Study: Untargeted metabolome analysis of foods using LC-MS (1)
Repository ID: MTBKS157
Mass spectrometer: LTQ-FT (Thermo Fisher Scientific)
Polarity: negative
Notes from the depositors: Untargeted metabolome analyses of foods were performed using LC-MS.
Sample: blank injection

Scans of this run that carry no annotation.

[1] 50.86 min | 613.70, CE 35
peak_list <- data.frame(peak_mz = c(245.23, 505.17, 513.74, 517.13, 520.90, 532.65, 539.80, 549.97, 567.16, 577.11, 590.60, 595.21, 603.94, 605.12),
  h = c(13, 28, 22, 31, 11, 15, 19, 15, 100, 27, 36, 39, 23, 22))

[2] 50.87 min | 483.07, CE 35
peak_list <- data.frame(peak_mz = c(251.13, 285.05, 369.14, 387.34, 421.10, 436.95, 437.61, 439.12, 447.17, 448.03, 460.32, 465.12, 474.31, 476.04),
  h = c(12, 27, 16, 30, 13, 100, 15, 14, 25, 25, 14, 24, 59, 18))

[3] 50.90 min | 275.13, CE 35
peak_list <- data.frame(peak_mz = c(213.09, 219.28, 229.08, 230.99, 231.94, 239.19, 241.14, 248.19, 253.41, 257.23, 259.27),
  h = c(4, 3, 3, 6, 1, 22, 4, 1, 3, 100, 3))

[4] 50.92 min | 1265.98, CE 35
peak_list <- data.frame(peak_mz = c(1005.94, 1106.03, 1200.19, 1229.36),
  h = c(12, 100, 9, 23))

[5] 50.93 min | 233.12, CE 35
peak_list <- data.frame(peak_mz = c(204.99, 215.16, 217.07, 233.29),
  h = c(1, 100, 2, 2))

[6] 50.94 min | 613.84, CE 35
peak_list <- data.frame(peak_mz = c(422.41, 490.97, 493.69, 523.24, 524.35, 529.85, 550.57, 553.93, 567.95, 568.63, 571.07, 596.16, 599.29, 605.96),
  h = c(28, 46, 27, 47, 27, 52, 30, 44, 100, 24, 29, 55, 29, 39))

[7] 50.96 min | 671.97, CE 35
peak_list <- data.frame(peak_mz = c(507.27, 526.17, 539.04, 576.62, 581.33, 600.61, 609.06, 615.54, 625.95, 630.95, 649.04, 653.88, 656.08, 671.72),
  h = c(24, 8, 18, 11, 15, 10, 51, 10, 34, 20, 11, 100, 25, 20))

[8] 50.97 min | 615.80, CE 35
peak_list <- data.frame(peak_mz = c(430.05, 445.20, 475.39, 514.79, 539.76, 547.00, 549.14, 550.80, 558.66, 569.34, 584.83, 597.01, 598.08, 599.08),
  h = c(41, 20, 41, 52, 39, 21, 21, 35, 69, 83, 79, 93, 100, 24))

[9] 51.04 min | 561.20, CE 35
peak_list <- data.frame(peak_mz = c(413.15, 465.27, 487.12, 497.17, 504.91, 515.14, 517.13, 525.19, 533.15, 534.38, 539.15, 542.99, 543.91, 551.81),
  h = c(14, 16, 20, 17, 15, 49, 61, 15, 16, 35, 21, 100, 40, 45))

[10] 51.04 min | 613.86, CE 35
peak_list <- data.frame(peak_mz = c(424.41, 490.97, 514.39, 517.70, 549.73, 555.91, 567.14, 568.02, 569.72, 590.44, 591.40, 594.89, 596.26, 604.73),
  h = c(16, 16, 9, 9, 12, 8, 11, 30, 21, 100, 18, 10, 12, 37))

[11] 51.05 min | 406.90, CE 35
peak_list <- data.frame(peak_mz = c(289.96, 293.08, 311.00, 319.37, 354.41, 360.14, 361.01, 363.19, 370.09, 371.09, 384.05, 387.98, 389.12, 397.55),
  h = c(2, 14, 100, 3, 1, 8, 11, 2, 4, 5, 4, 2, 32, 1))

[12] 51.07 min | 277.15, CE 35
peak_list <- data.frame(peak_mz = c(148.94, 165.17, 199.16, 215.12, 217.09, 230.92, 232.86, 241.19, 249.10, 257.12, 258.53, 259.21, 261.17),
  h = c(1, 1, 12, 20, 1, 1, 2, 9, 1, 1, 5, 100, 2))

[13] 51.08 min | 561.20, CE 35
peak_list <- data.frame(peak_mz = c(327.04, 331.23, 399.37, 415.26, 465.26, 481.96, 500.45, 514.98, 515.73, 524.95, 538.94, 542.96, 544.07, 551.88),
  h = c(8, 9, 12, 10, 26, 8, 7, 100, 16, 22, 43, 70, 36, 43))

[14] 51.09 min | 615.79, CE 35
peak_list <- data.frame(peak_mz = c(299.33, 363.98, 489.11, 497.42, 526.04, 558.18, 561.01, 569.19, 573.22, 579.93, 593.13, 597.57, 598.79, 607.15),
  h = c(10, 27, 18, 33, 14, 32, 22, 19, 20, 24, 27, 100, 27, 18))

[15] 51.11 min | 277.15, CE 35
peak_list <- data.frame(peak_mz = c(165.17, 199.10, 215.11, 217.20, 219.12, 231.20, 232.93, 241.17, 243.10, 258.08, 259.21, 259.91, 261.08, 262.28),
  h = c(5, 10, 12, 2, 2, 6, 6, 16, 6, 2, 100, 2, 3, 1))

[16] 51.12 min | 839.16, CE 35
peak_list <- data.frame(peak_mz = c(633.05, 733.82, 792.92, 803.36, 808.93, 810.88, 820.71),
  h = c(49, 96, 12, 76, 11, 15, 100))

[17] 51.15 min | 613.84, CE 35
peak_list <- data.frame(peak_mz = c(315.94, 519.42, 524.11, 526.84, 538.42, 540.68, 558.88, 567.01, 568.12, 577.70, 595.32, 596.11, 598.28, 604.55),
  h = c(12, 12, 17, 15, 20, 32, 36, 100, 24, 20, 61, 40, 51, 32))

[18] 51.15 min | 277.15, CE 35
peak_list <- data.frame(peak_mz = c(133.98, 139.13, 151.15, 179.13, 199.14, 215.20, 218.82, 231.06, 232.95, 234.99, 241.22, 259.18, 260.01, 265.09),
  h = c(2, 2, 1, 2, 9, 13, 2, 5, 5, 3, 9, 100, 2, 1))

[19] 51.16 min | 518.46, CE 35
peak_list <- data.frame(peak_mz = c(327.71, 422.07, 423.27, 432.33, 472.19, 473.14, 480.04, 482.26, 486.84, 488.10, 494.90, 500.16, 500.97, 502.64),
  h = c(19, 22, 66, 33, 62, 72, 24, 100, 72, 21, 45, 83, 87, 24))

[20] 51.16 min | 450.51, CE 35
peak_list <- data.frame(peak_mz = c(354.15, 355.37, 358.01, 360.23, 380.54, 388.67, 397.10, 404.18, 405.23, 407.75, 414.09, 415.19, 432.09, 432.96),
  h = c(20, 15, 14, 26, 17, 26, 16, 50, 100, 14, 48, 12, 36, 28))

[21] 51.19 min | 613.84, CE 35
peak_list <- data.frame(peak_mz = c(228.42, 372.91, 465.28, 521.28, 549.06, 555.81, 567.04, 567.73, 568.40, 569.17, 576.52, 590.11, 595.31, 596.19),
  h = c(18, 17, 29, 17, 20, 33, 35, 27, 24, 41, 40, 39, 48, 100))

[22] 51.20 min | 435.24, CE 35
peak_list <- data.frame(peak_mz = c(289.22, 291.15, 339.24, 344.27, 345.00, 361.38, 366.91, 389.04, 390.93, 399.80, 402.89, 408.15, 417.02, 419.14),
  h = c(9, 19, 37, 26, 15, 13, 22, 82, 20, 14, 11, 8, 100, 9))

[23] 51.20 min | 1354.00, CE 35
peak_list <- data.frame(peak_mz = c(1271.85),
  h = c(100))

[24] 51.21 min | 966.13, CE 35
peak_list <- data.frame(peak_mz = c(521.22, 675.84, 806.14, 876.55, 929.48, 943.42, 949.08, 951.83),
  h = c(14, 26, 100, 19, 6, 40, 25, 8))

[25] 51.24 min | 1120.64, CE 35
peak_list <- data.frame(peak_mz = c(968.22, 1102.65),
  h = c(100, 34))

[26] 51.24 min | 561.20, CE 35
peak_list <- data.frame(peak_mz = c(425.25, 431.58, 441.20, 473.99, 515.00, 517.30, 524.51, 529.70, 532.80, 538.59, 542.37, 543.18, 544.55, 552.55),
  h = c(14, 29, 15, 19, 55, 42, 18, 15, 21, 100, 21, 80, 76, 60))

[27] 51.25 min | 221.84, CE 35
peak_list <- data.frame(peak_mz = c(95.27, 97.07, 139.13, 151.10, 163.81, 177.26, 178.01, 203.77, 204.86, 206.05, 221.75),
  h = c(7, 5, 5, 2, 5, 14, 3, 100, 9, 3, 5))

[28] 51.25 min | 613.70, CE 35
peak_list <- data.frame(peak_mz = c(468.99, 518.13, 542.49, 551.25, 567.08, 569.28, 577.48, 578.41, 591.41, 594.98, 595.90, 596.62, 602.73, 605.06),
  h = c(17, 30, 14, 15, 44, 17, 34, 33, 23, 80, 29, 67, 27, 100))

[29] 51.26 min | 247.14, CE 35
peak_list <- data.frame(peak_mz = c(202.98, 229.11, 231.05),
  h = c(3, 100, 2))

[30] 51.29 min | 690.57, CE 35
peak_list <- data.frame(peak_mz = c(348.76, 353.16, 581.21, 597.13, 623.10, 629.18, 645.46, 646.99, 658.51, 663.74, 667.49, 672.27, 681.17, 690.73),
  h = c(7, 14, 36, 10, 12, 32, 6, 15, 6, 21, 5, 100, 64, 51))
